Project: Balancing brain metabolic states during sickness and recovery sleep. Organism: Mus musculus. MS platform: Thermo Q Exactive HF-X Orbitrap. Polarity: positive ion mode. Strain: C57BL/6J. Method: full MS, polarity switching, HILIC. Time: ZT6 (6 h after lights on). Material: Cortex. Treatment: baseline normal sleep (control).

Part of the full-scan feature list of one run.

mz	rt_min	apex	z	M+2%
105.0698	1.99	3.1e5	-	-
280.1621	1.99	3.1e5	-	-
250.0507	2.00	8.9e5	-	-
445.1642	2.00	4.4e5	-	-
464.1429	2.04	3.1e5	-	-
184.1696	2.12	1.8e6	-	-
284.2872	2.12	7.2e5	-	-
123.0441	2.14	6.7e5	-	-
233.9146	2.19	8.5e5	-	-
235.9128	2.19	7.2e5	-	-
123.0529	2.23	5.4e5	-	-
162.0582	2.27	4.8e5	-	-
124.0587	2.30	4.3e6	-	-
130.0498	2.30	1.7e6	-	-
124.0967	2.32	1.6e6	-	-
123.0440	2.32	6.2e5	-	-
135.1015	2.34	3.0e6	-	-
222.0524	2.36	3.2e6	1	-
182.0293	2.36	1.3e6	-	-
124.0869	2.42	4.4e6	-	-
194.0845	2.43	3.3e6	-	-
210.1486	2.43	3.7e5	-	-
124.0523	2.45	5.4e5	-	-
383.3148	2.47	4.0e5	-	-
572.4876	2.51	3.4e5	-	-
98.0712	2.55	5.9e6	-	-
114.0662	2.55	2.6e6	-	-
102.0913	2.55	1.7e6	-	-
140.0817	2.55	1.5e6	-	-
163.0976	2.55	8.1e5	-	-
102.0661	2.55	6.5e5	-	-
154.0974	2.55	5.7e5	-	-
131.0814	2.55	3.9e5	-	-
176.0928	2.57	4.4e5	-	-
191.0854	2.58	3.3e5	-	-
85.0759	2.60	4.2e6	-	-
544.4564	2.60	1.7e6	1	-
123.0443	2.60	8.6e5	-	-
419.3149	2.60	2.9e5	-	-
516.4252	2.62	2.6e6	-	-
488.3938	2.64	1.4e6	-	-
123.0659	2.66	9.8e5	-	-
89.0790	2.66	3.7e5	-	-
126.1024	2.68	5.2e6	-	-
151.0977	2.68	4.9e6	-	-
97.0759	2.68	4.7e6	-	-
153.1134	2.68	3.1e6	-	-
192.1241	2.68	1.5e6	-	-
180.1242	2.68	9.4e5	-	-
140.1181	2.68	9.1e5	-	-
155.1290	2.68	7.0e5	-	-
231.1349	2.68	6.0e5	-	-
206.1034	2.68	3.8e5	-	-
156.1242	2.68	3.7e5	-	-
154.1337	2.68	2.9e5	-	-
99.0552	2.70	4.4e6	-	-
135.1015	2.70	3.5e6	-	-
152.1280	2.70	1.7e6	-	-
202.1740	2.70	6.9e5	-	-
102.0912	2.72	2.8e6	-	-
204.1865	2.72	4.8e5	-	-
74.0599	2.77	5.0e6	-	-
73.0759	2.77	2.5e6	-	-
123.0661	2.77	1.7e6	-	-
76.0392	2.77	1.6e6	-	-
87.0552	2.77	1.2e6	-	-
124.0840	2.77	5.0e5	-	-
141.1134	2.77	3.7e5	-	-
180.1593	2.77	3.1e5	-	-
110.0712	2.79	6.0e6	1	-
126.1025	2.79	5.2e6	-	-
151.0977	2.79	4.8e6	-	-
122.0712	2.79	4.1e6	1	-
111.0916	2.79	3.1e6	-	-
165.1134	2.79	3.0e6	-	-
140.0817	2.79	2.8e6	-	-
136.0869	2.79	2.7e6	-	-
163.0977	2.79	2.5e6	-	-
149.0821	2.79	2.2e6	-	-
178.1086	2.79	2.1e6	-	-
81.0446	2.79	1.9e6	-	-
176.0930	2.79	1.7e6	-	-
190.1086	2.79	1.6e6	-	-
103.0865	2.79	1.5e6	-	-
115.0865	2.79	1.1e6	-	-
164.0930	2.79	1.1e6	-	-
204.1238	2.79	1.0e6	-	-
177.1134	2.79	9.8e5	-	-
127.0865	2.79	9.5e5	-	-
148.0868	2.79	9.3e5	-	-
217.1193	2.79	8.5e5	-	-
152.0817	2.79	8.4e5	-	-
188.0929	2.79	8.4e5	-	-
181.1082	2.79	7.7e5	-	-
175.0977	2.79	7.7e5	-	-
229.1193	2.79	7.6e5	-	-
114.1025	2.79	7.3e5	-	-
189.1133	2.79	5.2e5	-	-
168.1228	2.79	4.5e5	-	-
216.1242	2.79	4.0e5	-	-
172.0716	2.79	4.0e5	-	-
166.1084	2.79	3.3e5	-	-
174.0774	2.79	3.2e5	-	-
241.1194	2.79	3.0e5	-	-
137.0821	2.81	3.1e6	-	-
125.0821	2.81	2.2e6	-	-
99.0916	2.81	1.3e6	-	-
126.0661	2.81	1.1e6	-	-
154.0974	2.81	8.2e5	-	-
138.0661	2.81	7.5e5	-	-
94.0651	2.81	7.5e5	-	-
165.0771	2.81	7.4e5	-	-
108.0555	2.81	7.0e5	-	-
100.0504	2.81	6.2e5	-	-
208.1077	2.81	5.5e5	-	-
141.0770	2.81	5.1e5	-	-
647.4577	2.81	4.6e5	-	-
208.1191	2.81	4.5e5	-	-
150.0661	2.81	4.5e5	-	-
153.0770	2.81	4.4e5	-	-
183.0876	2.81	4.2e5	-	-
129.0657	2.81	4.0e5	-	-
139.0866	2.81	4.0e5	-	-
99.0664	2.81	3.3e5	-	-
150.0773	2.81	3.3e5	-	-
160.0868	2.81	3.0e5	-	-
89.0709	2.83	7.4e5	-	-
215.1036	2.83	4.6e5	-	-
206.1037	2.83	4.5e5	-	-
122.0964	2.83	4.0e5	-	-
170.0923	2.83	3.0e5	-	-
132.1018	2.85	4.0e6	-	-
136.0215	2.85	1.7e6	-	-
313.1753	2.85	5.8e5	-	-
239.1483	2.85	5.3e5	-	-
502.2920	2.85	4.4e5	-	-
262.1434	2.85	3.5e5	-	-
256.1751	2.85	3.1e5	-	-
902.8159	2.85	2.9e5	-	-
212.1492	2.85	2.9e5	-	-
526.2921	2.86	1.2e6	1	-
124.0971	2.86	1.0e6	-	-
482.3232	2.86	5.9e5	-	-
154.9900	2.86	3.5e5	-	-
97.0648	2.86	3.2e5	-	-
243.1349	2.86	3.0e5	-	-
192.0687	2.86	3.0e5	-	-
166.0974	2.88	3.4e6	1	-
100.0630	2.88	2.6e6	-	-
99.0790	2.88	1.9e6	-	-
207.1239	2.88	1.6e6	-	-
95.0603	2.88	1.5e6	-	-
109.0760	2.88	1.4e6	-	-
150.1025	2.88	9.2e5	-	-
161.0821	2.88	9.0e5	-	-
97.0634	2.88	8.3e5	-	-
71.0603	2.88	6.8e5	-	-
100.0868	2.88	6.7e5	-	-
179.1290	2.88	6.5e5	-	-
107.0603	2.88	6.2e5	-	-
194.1396	2.88	6.1e5	-	-
111.0552	2.88	5.9e5	-	-
72.0443	2.88	5.7e5	-	-
241.1543	2.88	5.4e5	-	-
116.0817	2.88	5.3e5	-	-
124.0842	2.88	5.2e5	-	-
225.1343	2.88	5.0e5	-	-
489.3972	2.88	4.8e5	-	-
96.0556	2.88	4.8e5	-	-
383.2168	2.88	3.8e5	-	-
162.1024	2.88	3.5e5	-	-
221.1696	2.88	3.4e5	-	-
111.0791	2.88	3.3e5	-	-
98.0600	2.88	3.3e5	-	-
158.0923	2.88	3.2e5	-	-
97.0760	2.90	6.2e6	-	-
101.0709	2.90	5.0e6	-	-
101.0345	2.90	4.1e6	-	-
122.0713	2.90	4.0e6	-	-
151.0978	2.90	3.4e6	-	-
210.0793	2.90	3.3e6	-	-
87.0916	2.90	2.9e6	-	-
113.0708	2.90	2.7e6	-	-
84.0556	2.90	2.4e6	-	-
73.0759	2.90	2.3e6	-	-
138.1025	2.90	2.0e6	-	-
106.0862	2.90	1.8e6	-	-
115.0501	2.90	1.5e6	-	-
76.0392	2.90	1.4e6	-	-
480.3078	2.90	1.2e6	-	-
195.1225	2.90	1.1e6	-	-
230.1398	2.90	9.9e5	-	-
193.1334	2.90	9.9e5	-	-
179.0926	2.90	8.7e5	-	-
134.0712	2.90	7.7e5	-	-
117.0658	2.90	7.3e5	-	-
125.0838	2.90	7.3e5	-	-
70.0651	2.90	7.0e5	-	-
152.1182	2.90	6.7e5	-	-
135.0664	2.90	6.4e5	-	-
156.0768	2.90	6.2e5	-	-
231.1237	2.90	4.7e5	-	-
82.0651	2.90	4.5e5	-	-
352.1516	2.90	4.5e5	-	-
123.0915	2.90	3.9e5	-	-
209.1030	2.90	3.9e5	-	-
130.0862	2.92	6.1e6	1	-
524.3703	2.92	5.3e6	1	-
400.3416	2.92	2.0e6	-	-
454.2919	2.92	1.7e6	-	-
544.3389	2.92	1.1e6	-	-
574.2319	2.92	9.9e5	-	-
129.1021	2.92	4.8e5	-	-
228.2320	2.92	3.7e5	-	-
372.3101	2.94	4.5e6	-	-
310.1772	2.94	2.6e6	-	-
176.0375	2.94	2.6e6	-	-
85.0644	2.94	2.1e6	-	-
184.1694	2.94	2.0e6	-	-
146.1175	2.94	1.9e6	-	-
260.1603	2.94	1.6e6	-	-
378.0708	2.94	1.2e6	-	-
520.3392	2.94	1.1e6	-	-
374.1933	2.94	9.2e5	-	-
242.2838	2.94	8.5e5	-	-
310.2220	2.94	8.5e5	-	-
228.1231	2.94	7.9e5	-	-
488.1409	2.94	7.7e5	-	-
142.1225	2.94	7.3e5	-	-
200.1644	2.94	6.0e5	-	-
323.1695	2.96	6.0e6	-	-
271.0742	2.96	3.9e6	-	-
127.0501	2.96	3.3e6	-	-
296.0986	2.96	3.3e6	-	-
80.0494	2.96	3.0e6	-	-
154.0497	2.96	2.8e6	-	-
147.0763	2.96	2.6e6	-	-
219.1339	2.96	2.5e6	-	-
201.3468	2.96	2.2e6	-	-
187.0964	2.96	2.1e6	-	-
203.0183	2.96	2.0e6	-	-
97.0395	2.96	1.9e6	-	-
96.0443	2.96	1.8e6	-	-
136.0617	2.96	1.7e6	-	-
182.0481	2.96	1.6e6	-	-
170.1174	2.96	1.5e6	-	-
188.1281	2.96	1.3e6	-	-
119.0603	2.96	1.2e6	-	-
167.0927	2.96	1.2e6	-	-
147.0653	2.96	1.0e6	-	-
160.0966	2.96	8.6e5	-	-
164.0818	2.96	8.3e5	-	-
81.0698	2.96	7.8e5	-	-
110.0599	2.96	7.1e5	-	-
79.0411	2.96	6.4e5	-	-
158.0811	2.96	6.1e5	-	-
246.1447	2.96	6.0e5	-	-
213.1133	2.96	5.8e5	-	-
227.1030	2.96	5.7e5	-	-
169.1222	2.96	4.1e5	-	-
104.0705	2.98	5.3e6	-	-
134.0269	2.98	4.7e6	-	-
159.0762	2.98	2.3e6	-	-
116.0705	2.98	1.2e6	-	-
193.1084	2.98	9.4e5	-	-
138.0340	2.98	9.0e5	-	-
414.3319	2.98	8.9e5	-	-
245.1493	2.98	8.9e5	-	-
88.0214	2.98	6.9e5	-	-
172.0966	2.98	6.6e5	-	-
112.0756	2.98	3.6e5	-	-
246.1869	2.98	3.4e5	-	-
171.1126	3.00	3.5e6	-	-
380.2552	3.00	2.1e6	-	-
260.1852	3.00	1.2e6	-	-
434.1948	3.00	1.0e6	1	-
264.2682	3.00	8.9e5	-	-
378.2397	3.00	5.5e5	-	-
138.0549	3.00	3.0e5	-	-
122.0811	3.01	1.6e6	-	-
109.0317	3.01	4.9e5	-	-
90.0549	3.01	4.3e5	-	-
250.0931	3.03	1.3e6	-	-
191.0484	3.03	8.3e5	-	-
194.0844	3.05	5.4e6	-	-
196.1178	3.05	1.6e6	-	-
132.0654	3.05	1.2e6	-	-
179.0913	3.05	3.5e5	-	-
212.0698	3.07	3.9e5	-	-
209.1283	3.09	9.7e5	-	-
423.1822	3.09	7.1e5	-	-
111.0552	3.09	3.2e5	-	-
171.1127	3.11	3.8e6	-	-
85.0759	3.11	3.1e6	-	-
98.0712	3.11	1.9e6	-	-
103.0865	3.11	8.8e5	-	-
110.0712	3.11	8.4e5	-	-
220.1127	3.11	4.5e5	-	-
212.0890	3.11	4.4e5	-	-
101.0345	3.11	4.2e5	-	-
115.0502	3.11	3.8e5	-	-
489.3973	3.11	3.5e5	-	-
246.1141	3.13	5.1e5	-	-
184.0967	3.15	1.1e6	-	-
240.0711	3.15	4.2e5	-	-
102.0549	3.15	4.2e5	-	-
324.0911	3.15	3.7e5	-	-
323.1807	3.15	3.1e5	-	-
202.1074	3.16	2.7e6	1	-
242.0995	3.16	6.4e5	-	-
185.0920	3.16	4.4e5	-	-
311.1267	3.16	3.5e5	-	-
203.1028	3.18	4.1e5	-	-
181.0640	3.18	3.4e5	-	-
318.1350	3.20	3.5e5	-	-
85.0760	3.22	3.6e6	-	-
115.0865	3.22	3.0e5	-	-
168.0324	3.24	6.3e5	-	-
126.0219	3.24	5.2e5	-	-
194.0845	3.26	4.9e6	-	-
112.0869	3.28	1.7e6	-	-
110.0712	3.28	1.0e6	-	-
171.1491	3.28	9.2e5	-	-
97.0760	3.28	6.3e5	-	-
122.0713	3.28	6.3e5	-	-
355.1594	3.29	1.3e6	1	-
246.1698	3.31	2.2e6	-	-
130.0862	3.31	1.9e6	-	-
337.1488	3.31	1.7e6	1	-
171.0764	3.31	1.0e6	-	-
219.0862	3.31	6.7e5	-	-
372.1859	3.33	3.2e5	-	-
122.0811	3.35	1.5e6	-	-
212.0894	3.37	4.3e5	-	-
98.0713	3.39	2.4e6	-	-
112.0869	3.39	1.8e6	-	-
110.0713	3.39	1.2e6	-	-
113.0345	3.39	1.2e6	-	-
122.0712	3.39	9.8e5	-	-
97.0760	3.39	9.5e5	-	-
151.0969	3.39	7.2e5	-	-
136.0869	3.39	6.3e5	-	-
128.1182	3.39	4.6e5	-	-
109.0760	3.39	4.4e5	-	-
138.1025	3.39	3.4e5	-	-
190.0497	3.43	7.1e5	-	-
150.1125	3.43	6.3e5	-	-
212.1194	3.46	3.6e5	-	-
85.0760	3.48	4.2e6	-	-
103.0866	3.48	1.2e6	-	-
84.0556	3.48	6.8e5	-	-
76.0393	3.48	3.9e5	-	-
172.2059	3.50	1.4e6	1	-
315.1579	3.52	3.2e5	-	-
85.0760	3.56	2.2e6	-	-
112.0869	3.56	8.9e5	-	-
97.0761	3.56	4.3e5	-	-
124.0968	3.58	1.5e6	-	-
134.1175	3.61	5.4e5	-	-
120.0655	3.61	3.0e5	-	-
144.0655	3.63	7.5e5	-	-
85.0760	3.63	6.0e5	-	-
162.0760	3.65	1.3e6	-	-
245.1494	3.65	8.0e5	1	-
253.1279	3.65	3.1e5	-	-
396.0814	3.65	2.9e5	-	-
180.0324	3.69	7.2e5	-	-
383.3149	3.69	3.6e5	-	-
212.0987	3.71	9.0e5	-	-
239.1388	3.73	4.5e6	-	-
125.0709	3.73	4.2e6	-	-
132.0655	3.76	1.3e6	-	-
114.0549	3.76	9.3e5	-	-
135.1015	3.78	3.3e6	-	-
141.0658	3.78	2.2e6	-	-
212.0709	3.80	3.3e5	-	-
85.0760	3.82	1.7e6	-	-
269.1012	3.88	3.2e6	-	-
67.0247	3.89	2.7e6	-	-
268.1411	3.89	9.2e5	-	-
276.1954	3.89	4.6e5	-	-
191.0855	3.89	3.9e5	-	-
67.2754	3.89	3.1e5	-	-
98.0712	3.91	1.5e6	-	-
113.0708	3.91	7.4e5	-	-
73.0760	3.91	4.2e5	-	-
97.0760	3.91	3.7e5	-	-
194.0845	3.93	5.2e6	-	-
139.0501	3.93	2.9e6	-	-
119.0351	3.93	6.4e5	-	-
419.1305	3.93	3.2e5	-	-
241.0581	3.93	2.9e5	-	-
153.0909	3.95	3.0e5	-	-
163.0752	3.97	4.1e5	-	-
257.1126	3.97	3.2e5	-	-
104.0705	3.99	5.7e6	-	-
268.0946	3.99	4.9e6	-	-
268.0898	3.99	1.5e6	-	-
136.0580	3.99	9.2e5	-	-
112.0869	3.99	8.3e5	-	-
